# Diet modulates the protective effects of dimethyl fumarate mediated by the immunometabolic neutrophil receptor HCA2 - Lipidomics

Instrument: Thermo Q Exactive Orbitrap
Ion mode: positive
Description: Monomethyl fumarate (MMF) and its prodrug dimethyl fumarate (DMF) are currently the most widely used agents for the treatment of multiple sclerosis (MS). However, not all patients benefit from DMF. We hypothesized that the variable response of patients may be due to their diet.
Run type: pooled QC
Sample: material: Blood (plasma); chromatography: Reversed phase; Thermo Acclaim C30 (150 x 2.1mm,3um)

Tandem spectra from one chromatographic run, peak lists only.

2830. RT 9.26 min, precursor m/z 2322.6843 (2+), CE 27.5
465.241,224;
575.506,1210;
576.508,246;
597.487,5830;
598.491,1525;
601.519,569;
623.503,2603;
624.508,624;
721.481,4988;
722.486,1022;
747.497,2544;
748.499,580;
772.591,278;
780.554,10000;
781.556,2482;
782.565,284;
806.569,4348;
807.575,1205;
1538.120,500;
1539.103,273;
1564.141,846;
1565.133,285

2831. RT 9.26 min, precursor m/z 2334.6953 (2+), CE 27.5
465.239,384;
575.506,1227;
576.510,286;
597.487,5879;
597.580,330;
598.491,1642;
601.519,903;
602.530,279;
621.491,373;
623.503,5186;
623.605,304;
624.507,1506;
721.480,5454;
722.484,1691;
723.491,271;
747.496,4509;
748.499,1300;
772.591,438;
780.554,10000;
781.557,3386;
782.562,494;
798.604,368;
804.558,492;
805.558,290;
806.570,8911;
807.572,2803;
1538.113,492;
1539.156,385;
1564.119,1002;
1565.149,659;
1566.106,383;
1590.154,315;
2609.817,292;
2669.146,281;
3015.334,295;
4379.920,305

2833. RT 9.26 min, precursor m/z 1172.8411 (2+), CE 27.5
198.090,335;
263.237,237;
465.242,656;
524.318,274;
575.506,2671;
576.511,967;
597.488,10000;
598.491,3152;
601.524,1050;
623.504,5449;
624.506,1542;
721.482,6074;
722.483,2162;
747.498,2935;
748.501,1290;
780.554,6982;
781.556,2744;
782.563,251;
806.570,3267;
806.713,255;
807.570,1035

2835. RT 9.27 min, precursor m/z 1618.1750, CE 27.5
125.000,292;
184.074,10000;
834.602,210

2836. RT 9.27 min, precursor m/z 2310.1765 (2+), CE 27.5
381.883,237;
542.870,334;
575.507,1153;
576.515,381;
597.487,5923;
598.491,1648;
599.486,299;
623.504,1677;
624.506,478;
721.480,5557;
722.484,1661;
747.500,1169;
772.588,377;
780.554,10000;
781.556,3521;
782.565,655;
783.572,441;
784.589,440;
806.562,1993;
807.568,955;
1262.218,399;
1538.103,869;
1539.125,747;
1564.155,370;
2375.209,446

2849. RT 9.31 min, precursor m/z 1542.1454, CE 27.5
125.000,266;
184.074,10000;
758.571,214;
784.587,204

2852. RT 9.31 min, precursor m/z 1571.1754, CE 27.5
125.000,322;
184.074,10000;
185.077,1577;
186.078,529;
198.089,233;
785.589,233

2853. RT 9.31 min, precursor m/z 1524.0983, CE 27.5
125.000,322;
184.074,10000;
784.590,230

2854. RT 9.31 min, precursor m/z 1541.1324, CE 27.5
125.000,375;
146.982,372;
184.074,10000;
185.078,345;
198.090,234;
597.489,245;
758.570,229

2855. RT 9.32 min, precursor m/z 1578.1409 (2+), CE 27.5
313.274,347;
465.239,296;
466.239,205;
575.504,889;
597.487,3296;
598.492,1510;
599.503,497;
600.514,242;
601.523,1935;
602.525,662;
623.503,10000;
623.606,441;
624.506,4426;
625.511,684;
721.477,2374;
722.483,1097;
747.496,6382;
748.499,2961;
749.505,623;
758.574,778;
780.554,3638;
781.554,1953;
782.562,428;
806.570,9277;
807.572,4556;
808.577,728;
820.591,649;
830.575,351;
2871.655,280

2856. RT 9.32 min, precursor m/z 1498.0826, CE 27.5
125.000,289;
184.074,10000;
758.567,348

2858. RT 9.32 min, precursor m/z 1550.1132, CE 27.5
125.000,350;
184.074,10000;
784.585,378

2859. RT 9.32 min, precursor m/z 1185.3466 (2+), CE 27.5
198.089,432;
431.955,206;
465.239,634;
504.353,219;
507.449,423;
517.372,236;
575.505,1415;
576.509,422;
597.488,4929;
597.581,351;
598.490,1539;
601.520,2424;
602.527,507;
616.941,244;
623.503,10000;
624.507,3411;
721.481,3425;
722.488,1073;
726.730,243;
747.495,5986;
748.500,1954;
772.610,240;
780.555,3611;
781.558,1469;
806.569,6851;
807.574,2192;
1298.193,292;
1599.968,278

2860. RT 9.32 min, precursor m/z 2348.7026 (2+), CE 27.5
351.015,237;
352.159,241;
465.238,323;
575.506,674;
584.260,288;
597.487,3489;
598.495,920;
601.522,1022;
609.668,278;
620.171,262;
621.485,552;
623.502,6362;
624.507,1980;
695.318,336;
721.480,3777;
722.485,1043;
747.495,5898;
748.502,1263;
780.554,6084;
781.552,1554;
782.565,347;
804.553,471;
805.564,351;
806.570,10000;
807.572,2983;
808.573,354;
830.565,336;
1564.138,690;
1565.126,396;
1590.109,367;
1633.119,430;
1659.297,327;
2318.813,369;
3605.331,401

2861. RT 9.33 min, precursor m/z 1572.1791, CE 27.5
125.000,285;
146.982,792;
184.074,10000;
185.077,2069;
186.078,943;
198.089,223;
597.490,321;
601.526,283;
623.503,1320;
747.496,773;
787.597,227;
806.571,515

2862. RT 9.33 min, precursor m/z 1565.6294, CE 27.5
125.000,236;
146.982,6841;
184.074,10000;
198.089,1027;
465.239,462;
575.505,1118;
576.508,795;
597.488,4192;
598.491,3103;
599.491,424;
601.523,1143;
602.524,864;
623.503,4641;
624.506,3718;
625.512,368;
721.480,2379;
722.483,1732;
723.492,307;
747.496,2122;
748.499,1681;
749.504,339;
780.554,2211;
781.558,1538;
782.566,320;
806.568,1934;
807.574,1482;
808.585,269

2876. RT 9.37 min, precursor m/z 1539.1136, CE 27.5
122.466,312;
129.488,327;
135.463,393;
146.982,10000;
154.525,331;
184.074,5024;
185.077,374;
197.053,327;
198.089,1138;
206.804,435;
213.063,352;
502.896,437;
544.202,392;
568.579,450;
575.505,3115;
576.507,903;
597.487,9175;
598.490,4819;
721.477,4458;
722.484,2803;
780.552,4048;
781.557,3147;
1067.600,424

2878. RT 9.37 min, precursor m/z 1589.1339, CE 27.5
146.982,10000;
184.074,4834;
198.090,1431;
199.785,576;
304.003,633;
304.455,626;
507.434,1104;
507.517,806;
575.506,1471;
597.487,4458;
598.491,2194;
601.522,1868;
621.491,2260;
622.493,1733;
623.503,8018;
624.509,3074;
647.503,3130;
648.507,1105;
721.482,2408;
745.483,1426;
747.501,3276;
748.501,953;
767.128,950;
771.503,1554;
780.557,1990;
806.564,2739;
807.579,1825;
949.644,934;
1297.342,861

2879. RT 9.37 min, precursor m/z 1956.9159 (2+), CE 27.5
507.547,689;
575.509,1418;
576.508,555;
597.488,6567;
598.495,2092;
601.522,1752;
621.485,742;
622.495,524;
623.504,9136;
624.507,2998;
647.510,607;
721.480,5435;
722.488,1953;
745.480,503;
747.495,6797;
748.503,1731;
780.553,8970;
781.561,3269;
782.563,751;
804.562,637;
806.569,10000;
807.578,4197;
808.570,573;
1435.038,558;
1564.105,698;
1937.416,598;
3011.434,562;
3477.224,637

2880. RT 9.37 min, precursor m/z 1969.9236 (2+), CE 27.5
365.704,348;
517.114,476;
575.501,916;
597.488,3044;
598.494,1313;
601.520,1615;
621.489,589;
623.502,7866;
624.505,2935;
640.533,418;
647.508,771;
662.371,443;
721.486,2388;
722.485,1364;
747.497,6011;
748.498,2690;
780.554,4546;
781.558,2084;
804.565,446;
805.565,493;
806.569,10000;
807.571,3831;
808.577,684;
830.565,682;
1211.398,458;
1699.188,529;
1924.372,516;
2913.426,614

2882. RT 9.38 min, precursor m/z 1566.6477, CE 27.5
125.000,287;
146.982,1223;
184.074,10000;
198.090,285;
597.488,699;
598.490,589;
599.494,207;
601.521,223;
623.502,822;
624.505,681;
625.509,349;
721.481,330;
722.484,384;
747.493,277;
748.498,312;
780.556,287;
781.558,292;
782.563,293;
806.564,309;
807.570,234;
808.574,215

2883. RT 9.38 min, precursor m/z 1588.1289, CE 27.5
134.757,533;
140.031,660;
146.982,10000;
184.074,6060;
192.346,751;
198.089,894;
268.129,794;
274.828,771;
305.668,822;
440.084,961;
450.985,921;
465.234,1078;
575.507,1582;
588.269,1011;
597.489,6670;
598.488,1304;
601.515,1097;
621.489,4299;
623.499,8525;
624.506,1453;
647.501,3911;
721.481,2303;
745.488,1633;
747.496,2751;
771.496,1453;
780.556,3101;
804.555,1637;
806.573,3523;
830.568,1333

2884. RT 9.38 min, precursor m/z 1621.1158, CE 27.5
125.000,374;
146.982,605;
184.074,10000;
185.077,381;
339.795,247;
598.483,372;
623.502,619;
784.586,471;
790.134,298;
1035.926,323

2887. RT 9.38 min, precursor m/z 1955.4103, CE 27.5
146.982,7441;
168.677,1020;
169.363,944;
174.695,1077;
184.074,10000;
187.312,1080;
190.457,1080;
198.089,1383;
225.663,1409;
261.462,1306;
284.001,1096;
367.128,1650;
575.515,1783;
589.656,1461;
597.487,7490;
598.496,2090;
623.500,7798;
624.515,1895;
673.265,1603;
721.483,3770;
722.483,2573;
724.447,1660;
747.502,3784;
780.560,4583;
781.566,2032;
806.574,5015;
1467.965,1721

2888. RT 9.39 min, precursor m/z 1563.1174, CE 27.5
133.695,672;
146.982,10000;
184.074,9478;
198.088,1199;
209.791,989;
215.720,1047;
229.139,994;
233.678,1054;
236.362,1093;
425.797,1183;
473.926,1431;
556.775,1501;
575.505,1992;
597.487,9653;
598.493,2776;
618.620,1481;
621.490,3694;
622.492,3411;
623.504,4238;
721.480,5039;
745.482,1595;
778.678,1519;
780.554,5225;
781.561,1659;
804.544,1736;
896.159,1517;
1018.191,1680;
1441.644,1561

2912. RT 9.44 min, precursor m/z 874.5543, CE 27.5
83.055,557;
86.097,3599;
91.951,2137;
146.982,9653;
510.227,528;
601.518,3264;
623.504,10000;
747.495,3657;
806.564,2734

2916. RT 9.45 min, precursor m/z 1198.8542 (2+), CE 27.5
165.999,1284;
184.073,1937;
186.934,1465;
190.735,1486;
256.229,1545;
268.158,1460;
273.405,1724;
286.343,1628;
556.121,2378;
597.493,4299;
601.523,2891;
623.502,10000;
624.507,3188;
648.510,2668;
721.486,2805;
747.493,3782;
780.562,3250;
806.572,6450;
830.578,2532

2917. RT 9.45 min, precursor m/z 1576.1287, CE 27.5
125.000,205;
146.982,2467;
171.313,228;
184.074,10000;
185.077,496;
186.732,211;
191.704,206;
198.089,424;
211.254,258;
243.629,228;
279.200,253;
416.679,270;
576.515,297;
592.536,740;
597.491,1375;
623.506,829;
624.503,548;
635.502,616;
639.625,335;
647.504,483;
716.519,486;
721.479,666;
747.496,602;
775.604,549;
780.563,439;
806.570,447;
940.929,362

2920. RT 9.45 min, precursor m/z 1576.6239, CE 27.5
125.000,401;
146.982,1927;
184.074,10000;
185.077,659;
198.090,547;
592.530,637;
593.535,339;
597.489,894;
598.494,370;
601.520,475;
623.507,469;
635.504,507;
647.503,872;
648.510,363;
721.484,606;
775.600,562;
780.557,768;
949.484,333

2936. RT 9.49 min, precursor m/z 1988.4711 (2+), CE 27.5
275.814,1422;
292.612,1387;
545.196,1455;
592.533,5239;
647.500,9316;
648.509,5381;
675.770,2013;
716.523,5708;
717.536,1991;
771.494,7373;
772.503,3296;
775.598,10000;
776.604,3611;
830.566,7617;
831.570,2386;
963.496,2034;
1168.992,1996;
1613.971,2146;
2965.828,2744

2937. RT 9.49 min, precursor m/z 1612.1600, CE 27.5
146.982,5142;
152.299,823;
152.312,945;
167.805,967;
167.874,959;
175.851,881;
178.046,886;
178.074,1014;
184.074,10000;
209.015,945;
223.563,989;
278.307,1257;
592.531,2773;
593.532,1472;
647.500,6177;
648.514,1874;
670.936,1312;
676.697,1584;
682.305,1230;
771.487,2173;
772.496,1659;
775.600,2646;
830.572,2200;
1488.977,1731

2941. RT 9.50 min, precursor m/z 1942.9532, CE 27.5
146.982,1157;
150.467,426;
153.214,409;
171.446,414;
174.040,385;
184.074,10000;
198.088,629;
226.826,405;
236.747,492;
290.625,504;
353.513,564;
433.348,558;
452.294,497;
592.536,835;
756.783,657;
775.602,1242;
780.553,654

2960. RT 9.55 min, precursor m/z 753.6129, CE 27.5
86.097,341;
184.074,10000

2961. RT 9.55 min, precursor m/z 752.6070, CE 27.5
86.097,345;
184.074,10000

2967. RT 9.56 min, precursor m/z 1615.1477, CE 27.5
111.142,251;
125.000,424;
146.982,989;
152.665,254;
172.503,293;
184.074,10000;
184.644,291;
185.229,285;
447.930,454;
499.423,368;
515.245,449;
535.121,366;
623.508,844;
624.511,447;
647.505,854;
648.509,784;
747.496,615;
888.679,433;
1018.532,508;
1022.724,489;
1224.942,478;
1464.676,563;
1611.337,573

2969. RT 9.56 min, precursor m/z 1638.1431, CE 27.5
135.182,1186;
146.982,2170;
156.128,1437;
184.074,8550;
327.728,1832;
472.281,2250;
647.505,10000;
830.566,2659;
969.549,2281;
1307.986,3022;
1444.094,2400;
1493.243,2563

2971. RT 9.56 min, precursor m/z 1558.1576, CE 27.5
134.272,326;
163.130,406;
164.973,408;
184.074,10000;
185.077,1055;
364.498,523;
381.500,539;
400.871,595;
477.824,588;
511.818,833;
845.722,626;
1116.535,891

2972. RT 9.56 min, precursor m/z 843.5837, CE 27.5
86.096,463;
91.951,1602;
91.956,334;
106.039,320;
146.983,520;
181.856,343;
184.074,10000;
185.078,982;
224.214,292;
224.881,339;
292.258,354;
311.342,353;
644.617,416;
689.472,338

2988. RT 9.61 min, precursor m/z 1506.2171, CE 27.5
125.000,272;
184.074,10000;
753.615,473

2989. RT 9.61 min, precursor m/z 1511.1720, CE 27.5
125.000,214;
184.074,10000;
753.613,243
